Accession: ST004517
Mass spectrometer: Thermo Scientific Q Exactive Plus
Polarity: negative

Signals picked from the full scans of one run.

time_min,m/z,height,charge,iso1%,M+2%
1.27,318.1313,5.7e5,-,-,-
1.27,693.2106,5.5e5,1,35,-
1.27,413.1305,5.4e5,-,-,-
1.27,164.0581,5.3e5,-,-,-
1.27,267.1468,5.0e5,-,-,-
1.27,341.0301,4.9e5,-,-,-
1.27,154.0148,4.9e5,-,-,-
1.27,207.0514,4.9e5,-,-,-
1.27,157.0145,4.9e5,-,-,-
1.27,145.0145,4.8e5,-,-,-
1.27,101.0245,4.8e5,-,-,-
1.27,139.0515,4.5e5,-,-,-
1.27,150.0398,4.5e5,-,-,-
1.27,549.1685,4.3e5,1,21,-
1.27,805.2500,4.2e5,1,38,-
1.27,421.0664,4.2e5,-,-,-
1.27,341.1093,4.1e5,-,-,-
1.27,168.0186,4.1e5,-,-,-
1.27,274.1050,4.1e5,-,-,-
1.27,290.0887,3.9e5,-,-,-
1.27,544.1351,3.9e5,1,28,-
1.27,85.0295,3.9e5,-,-,-
1.27,967.3168,3.9e5,1,58,-
1.27,134.0475,3.8e5,-,-,-
1.27,187.0728,3.8e5,-,-,-
1.27,485.1518,3.8e5,-,-,-
1.27,471.1362,3.3e5,-,-,-
1.27,292.1044,3.3e5,-,-,-
1.27,362.1213,3.3e5,-,-,-
1.27,458.1345,3.2e5,-,-,-
1.27,159.0301,3.2e5,-,-,-
1.27,144.0304,3.2e5,-,-,-
1.27,345.1422,3.2e5,-,-,-
1.27,116.0354,3.2e5,-,-,-
1.27,376.0668,3.1e5,-,-,-
1.27,288.0843,3.0e5,-,-,-
1.27,459.1369,3.0e5,-,-,-
1.27,192.0339,2.9e5,-,-,-
1.27,87.0088,2.8e5,-,-,-
1.27,110.0249,2.7e5,-,-,-
1.27,334.1262,2.7e5,-,-,-
1.27,193.0356,2.7e5,-,-,-
1.27,331.1263,2.7e5,-,-,-
1.27,461.1524,2.7e5,-,-,-
1.27,387.2256,2.6e5,-,-,-
1.27,173.0206,2.6e5,-,-,-
1.27,175.0726,2.5e5,-,-,-
1.27,93.0458,2.5e5,-,-,-
1.27,607.2101,2.5e5,-,-,-
1.27,88.0405,2.5e5,-,-,-
1.27,965.3024,2.5e5,-,-,-
1.27,305.0885,2.4e5,-,-,-
1.27,172.0618,2.3e5,-,-,-
1.27,332.1470,2.3e5,-,-,-
1.27,309.0831,2.3e5,-,-,-
1.27,495.1838,2.2e5,-,-,-
1.27,443.1414,2.2e5,-,-,-
1.27,267.9960,2.1e5,-,-,-
1.27,432.2103,2.1e5,-,-,-
1.27,541.1055,2.0e5,-,-,-
1.27,204.0881,2.0e5,-,-,-
1.27,359.0758,1.9e5,-,-,-
1.27,115.0037,1.9e5,-,-,-
1.27,647.2050,1.9e5,-,-,-
1.27,188.0933,1.8e5,-,-,-
1.27,386.0948,1.8e5,-,-,-
1.27,513.1462,1.8e5,-,-,-
1.27,288.1208,1.8e5,-,-,-
1.27,351.0943,1.7e5,-,-,-
1.27,371.1204,1.7e5,-,-,-
1.27,329.1478,1.7e5,-,-,-
1.27,348.1418,1.7e5,-,-,-
1.27,308.1259,1.7e5,-,-,-
1.27,343.1261,1.6e5,-,-,-
1.27,353.1096,1.6e5,-,-,-
1.27,281.0884,1.6e5,-,-,-
1.27,633.1888,1.5e5,-,-,-
1.27,711.2208,1.5e5,-,-,-
1.27,333.0584,1.5e5,-,-,-
1.27,489.1472,1.5e5,-,-,-
1.27,591.1787,1.5e5,-,-,-
1.27,103.0038,1.4e5,-,-,-
1.27,230.1149,1.4e5,-,-,-
1.27,501.1473,1.3e5,-,-,-
1.27,112.0405,1.3e5,-,-,-
1.27,503.1626,1.3e5,-,-,-
1.27,226.0044,1.3e5,-,-,-
1.27,233.0670,1.3e5,-,-,-
1.27,357.1419,1.3e5,-,-,-
1.27,100.0405,1.3e5,-,-,-
1.27,251.0779,1.2e5,-,-,-
1.27,293.0885,1.1e5,-,-,-
1.27,114.0197,1.1e5,-,-,-
1.27,124.9552,1.0e5,-,-,-
1.27,562.1453,1.0e5,-,-,-
1.27,339.0937,9.8e4,-,-,-
1.27,258.0624,9.2e4,-,-,-
1.27,809.2805,9.1e4,-,-,-
1.28,173.0095,7.5e5,-,-,-
1.28,130.0512,5.4e5,-,-,-
